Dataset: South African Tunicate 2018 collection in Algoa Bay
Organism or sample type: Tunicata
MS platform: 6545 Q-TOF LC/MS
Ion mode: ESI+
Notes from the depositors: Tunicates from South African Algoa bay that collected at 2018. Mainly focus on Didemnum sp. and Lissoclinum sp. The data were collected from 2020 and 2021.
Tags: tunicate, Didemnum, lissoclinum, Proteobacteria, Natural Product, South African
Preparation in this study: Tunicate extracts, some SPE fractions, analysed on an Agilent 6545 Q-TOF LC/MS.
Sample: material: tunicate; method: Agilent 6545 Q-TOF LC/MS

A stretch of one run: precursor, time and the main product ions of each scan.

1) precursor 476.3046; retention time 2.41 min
strong (>30%): 133.0849 177.0878 184.0735 235.0349 254.1591 440.2253
medium (5-30%): 69.0702 175.0942 177.1099 243.1335

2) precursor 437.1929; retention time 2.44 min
strong (>30%): 437.1913
medium (5-30%): 179.1024 184.0708 211.1099 212.0751 223.1102 225.1284 261.1628 323.1504 341.1753

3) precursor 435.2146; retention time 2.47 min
strong (>30%): 321.1426
medium (5-30%): 95.0843 115.0746 146.9801 155.1054 209.1140 222.0575 322.1475 373.2519 435.2107

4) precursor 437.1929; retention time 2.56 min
strong (>30%): 131.0682 197.1533 437.1956
medium (5-30%): 80.0210 205.0863 208.1351 211.0689 275.0345 283.1736 348.6728

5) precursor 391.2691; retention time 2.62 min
strong (>30%): 137.0458
medium (5-30%): 89.0584 103.0384 138.0487 311.8307 348.8036 376.2579 391.2670
weak (<5%): 293.1299 313.0185

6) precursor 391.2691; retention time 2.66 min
strong (>30%): 137.0444 391.2703
medium (5-30%): 85.1033 89.0604 183.1358 184.0697 211.1437 264.1225 354.8041 376.2567

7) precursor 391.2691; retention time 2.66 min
strong (>30%): 119.0338 137.0455
medium (5-30%): 55.0559 67.0546 84.9577 110.0353 115.0526 120.0394 138.0405 236.8727

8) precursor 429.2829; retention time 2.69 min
strong (>30%): 69.0523 89.0608 94.0738 117.0768 148.0509 159.0292 181.0996
medium (5-30%): 118.0635 159.0464
weak (<5%): 181.1584

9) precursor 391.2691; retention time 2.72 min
strong (>30%): 137.0449 391.2680
medium (5-30%): 138.0426 184.0741 208.1052 228.9823 336.1413 351.1241 357.0675 376.2567

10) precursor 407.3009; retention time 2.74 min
strong (>30%): 137.0457
medium (5-30%): 52.9990 55.0529 60.0823 110.0359 131.0865 132.0813 141.0660 186.0281 220.9963

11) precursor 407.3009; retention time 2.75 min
strong (>30%): 137.0457
medium (5-30%): 95.0846 138.1349 152.0606 153.1254 263.1946 309.1700 365.0305 371.2248 407.2983

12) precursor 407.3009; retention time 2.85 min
strong (>30%): 137.0452
medium (5-30%): 407.3025
weak (<5%): 57.0701 71.0489 95.0840 109.1017 111.1161 138.0486 282.0522 351.2279

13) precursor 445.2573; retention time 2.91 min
strong (>30%): 137.0456 445.2545
medium (5-30%): 124.0776 184.0745 197.0768 216.9500 231.1735 242.2668 333.1617 404.7779

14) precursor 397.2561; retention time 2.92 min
strong (>30%): 81.0687 98.9845 103.0733 112.0052 124.9903 144.9676 171.1124 198.0980 242.7888 260.2367

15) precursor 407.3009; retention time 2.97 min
strong (>30%): 137.0453
medium (5-30%): 81.0697 138.0486
weak (<5%): 59.0495 83.0846 85.0634 107.0826 119.0874 121.0997 161.0929

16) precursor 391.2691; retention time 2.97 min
strong (>30%): 137.0452
medium (5-30%): 138.0496 277.1398 296.9333 357.1935 391.2700
weak (<5%): 149.0211 184.0746 351.1265 372.8065

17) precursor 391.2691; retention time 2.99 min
strong (>30%): 137.0448 391.2701
medium (5-30%): 89.0583 95.0842 137.0229 183.1184 222.0159 245.1526 250.1407 259.1299

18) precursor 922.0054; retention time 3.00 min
strong (>30%): 922.0090
medium (5-30%): 89.0591 95.0095 152.9796 507.1506 719.2999 826.0579
weak (<5%): 184.0495 307.1404 792.4349

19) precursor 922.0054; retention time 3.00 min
strong (>30%): 167.9378 192.0640 677.9724 789.9896 922.0044
medium (5-30%): 95.0845 229.9228 258.1512 321.9263 565.9614

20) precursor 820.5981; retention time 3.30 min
strong (>30%): 237.1093 343.1656 581.8610 635.3774 796.3619 820.5977
medium (5-30%): 73.0636 770.3991 805.5181 815.3408

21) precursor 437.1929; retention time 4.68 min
strong (>30%): 437.1911
medium (5-30%): 86.0950 158.0629 165.1271 173.0215 180.9774 240.1485 298.1463 327.0975 386.3122

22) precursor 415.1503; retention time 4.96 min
strong (>30%): 119.0857
medium (5-30%): 73.0644 89.0608 135.0788 148.0184 162.0897 207.9886 209.9844 384.1234 415.1479

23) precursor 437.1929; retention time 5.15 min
strong (>30%): 437.1925
medium (5-30%): 71.0852 125.0947 155.0303 184.0723 249.1137 283.1666 343.1512 403.2010
weak (<5%): 173.0191

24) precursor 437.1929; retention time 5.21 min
strong (>30%): 437.1930
medium (5-30%): 326.2989 369.1393
weak (<5%): 71.0836 137.1312 141.0862 177.1114 285.2238 323.2523 429.2293

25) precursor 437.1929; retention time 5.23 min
strong (>30%): 437.1954
medium (5-30%): 99.1174 139.0750 326.0516 339.2909 343.1364 392.9014 398.1910 399.2487 419.3073

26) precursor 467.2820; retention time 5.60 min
strong (>30%): 167.1046 185.1177 467.2760
medium (5-30%): 87.0445 133.0940 158.0445 220.9695 273.0284 289.1752 448.2752

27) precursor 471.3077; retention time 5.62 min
strong (>30%): 471.3070
medium (5-30%): 87.0421 121.1019 151.0962 178.1242 191.1452 283.0999 309.1934 326.1278 415.0984

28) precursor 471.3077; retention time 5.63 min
strong (>30%): 471.3066
medium (5-30%): 93.0546 171.0771 197.1180 227.0768 228.1989 441.2866
weak (<5%): 174.9847 201.0882 343.1541

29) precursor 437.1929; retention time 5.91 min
strong (>30%): 437.1923
medium (5-30%): 64.9780 129.1012 133.0827 235.1485 240.2651 267.1738 271.2023 339.2837
weak (<5%): 365.8078

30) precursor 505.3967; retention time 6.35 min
strong (>30%): 505.3952
medium (5-30%): 103.0373 113.1324 119.0773 146.0933 184.0724 208.0968 240.2310 279.1219 353.0872

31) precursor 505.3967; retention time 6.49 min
strong (>30%): 83.0471 240.2325
medium (5-30%): 71.0843 73.0287 89.0582 152.0334 207.0742 221.0749 241.2368 451.2117

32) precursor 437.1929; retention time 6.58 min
strong (>30%): 70.0640 88.0764 97.0630 110.1034
medium (5-30%): 69.0683 81.1155 88.0986 143.0910 403.3234

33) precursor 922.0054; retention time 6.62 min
strong (>30%): 922.0084
medium (5-30%): 57.0567 565.2646 583.3019 789.9789
weak (<5%): 451.2601 511.5551 754.1257 914.4987 919.7610

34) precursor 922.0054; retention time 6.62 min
strong (>30%): 101.9905 789.9888 922.0024
medium (5-30%): 326.0952 381.2688 433.9440 495.7045 583.9731 677.9614 678.9787

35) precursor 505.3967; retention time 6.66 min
strong (>30%): 161.0964 255.1024 505.3979
medium (5-30%): 69.0687 74.0316 151.1486 242.2404 353.1963 432.2297 435.2901

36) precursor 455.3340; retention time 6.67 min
strong (>30%): 455.3319
medium (5-30%): 59.0495 107.0841 184.0704 198.1477 214.1415 237.1604 335.1481 420.3507
weak (<5%): 238.1648

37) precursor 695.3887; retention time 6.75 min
strong (>30%): 695.3913
medium (5-30%): 117.0888 322.2435
weak (<5%): 219.1208 243.1543 270.2747 453.3669 511.4301 563.9022 691.1224

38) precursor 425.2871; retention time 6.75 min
strong (>30%): 55.0180 141.9724 147.0765 199.1106 237.0376 237.1006 359.1962 425.2816
medium (5-30%): 70.0622
weak (<5%): 55.0525

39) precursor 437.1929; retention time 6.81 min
strong (>30%): 437.1953
medium (5-30%): 109.0998 119.0859 303.1175 402.3346 421.1244
weak (<5%): 85.0627 165.1613 323.1079 409.3862

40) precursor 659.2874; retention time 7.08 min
strong (>30%): 659.2874
medium (5-30%): 603.4987
weak (<5%): 302.1397 349.1602 399.0308 406.3183 414.4763 477.3900 519.2380 520.4318

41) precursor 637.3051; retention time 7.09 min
strong (>30%): 581.2428 582.2465 637.3055
medium (5-30%): 85.0914 99.0796 236.0903 249.1631 525.1783 526.1799
weak (<5%): 583.2526

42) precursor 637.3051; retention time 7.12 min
strong (>30%): 581.2435 637.3057
medium (5-30%): 177.1105 269.1374 335.7567 381.3153 477.3134 525.1736 582.2368 583.2524

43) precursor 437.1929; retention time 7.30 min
strong (>30%): 437.1913
medium (5-30%): 180.9795 239.1459 379.1311 380.1400 407.2780 422.3623
weak (<5%): 125.0939 180.1357 294.1554

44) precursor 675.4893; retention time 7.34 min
strong (>30%): 675.4895
medium (5-30%): 59.0495 216.1115 291.1782 294.1740 389.2786 390.2778 393.3182 423.0351
weak (<5%): 517.3893

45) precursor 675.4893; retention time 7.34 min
strong (>30%): 163.0470 389.2769 675.4879
medium (5-30%): 87.0427 161.0698 247.2050 291.1574 390.2867 631.4840 659.3532

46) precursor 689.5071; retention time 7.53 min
strong (>30%): 689.5063
medium (5-30%): 186.0737 265.1667 332.0772 343.0059 392.2163 455.2404 504.3033 619.3426 640.3613

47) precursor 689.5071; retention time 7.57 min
strong (>30%): 689.5073
medium (5-30%): 104.1052 312.2258 315.2780 387.1398 404.2955
weak (<5%): 99.1170 133.0840 465.8301 607.3378

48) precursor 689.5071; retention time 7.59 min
strong (>30%): 403.2909 404.2957 689.5062
medium (5-30%): 59.0487 83.0840 389.2726 392.0039 405.2986 410.3138 455.2813

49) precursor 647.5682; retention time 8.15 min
strong (>30%): 647.5674
medium (5-30%): 133.0866 184.0726 591.5093
weak (<5%): 123.1166 203.0630 325.1392 536.1589 573.2844 617.7698

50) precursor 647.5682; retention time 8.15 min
strong (>30%): 647.5696
medium (5-30%): 59.0494 108.0869 125.0003 185.0708 231.0999 405.2948
weak (<5%): 87.0455 380.1486 447.9608

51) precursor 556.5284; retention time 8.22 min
strong (>30%): 283.2622 311.2942 556.5323
medium (5-30%): 58.0741 89.0598 133.0842 309.1875 312.2994 374.0890 525.5986

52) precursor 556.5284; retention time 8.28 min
strong (>30%): 59.0496 283.2617 284.2673 311.2933 321.8624 556.5337
medium (5-30%): 171.1021 265.1618 315.1810 407.3335

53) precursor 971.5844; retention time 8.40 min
strong (>30%): 971.5822
weak (<5%): 155.0706 335.0717 626.2456 645.8156 719.4099 771.5864 855.3676 895.1296 949.4529

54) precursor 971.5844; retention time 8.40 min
strong (>30%): 971.5818
medium (5-30%): 57.0683 749.4219 806.5212
weak (<5%): 140.9585 313.1245 369.2000 635.3087 677.3935 912.6315

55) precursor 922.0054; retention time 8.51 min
strong (>30%): 922.0095
medium (5-30%): 234.1161 563.9687 786.4243 829.6498 905.8761
weak (<5%): 343.1685 397.2551 592.5592 722.8634

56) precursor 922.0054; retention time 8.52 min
strong (>30%): 922.0113
medium (5-30%): 133.1003 185.1174 227.0010 237.0900 268.1800 453.9452 655.9772 678.9756 789.9854

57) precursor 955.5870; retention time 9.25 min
strong (>30%): 955.5883
medium (5-30%): 233.0853 267.0344 283.0519 355.0679 371.0986 697.3885 937.1163
weak (<5%): 447.1216 933.0357

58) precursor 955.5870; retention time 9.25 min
strong (>30%): 955.5857
medium (5-30%): 89.0614 147.0658 219.1733 253.1934 282.0461 356.0668
weak (<5%): 268.9934 355.0693 429.0913

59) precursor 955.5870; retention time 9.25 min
strong (>30%): 955.5912
medium (5-30%): 73.0469 220.1785 267.0314 283.0467 341.0524 344.0119 661.4094 857.4772 901.5259

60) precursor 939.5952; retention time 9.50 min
strong (>30%): 59.0609 99.1151 141.0532 939.6000
medium (5-30%): 73.0457 177.1107 281.2286 285.1350 582.3859 631.4830
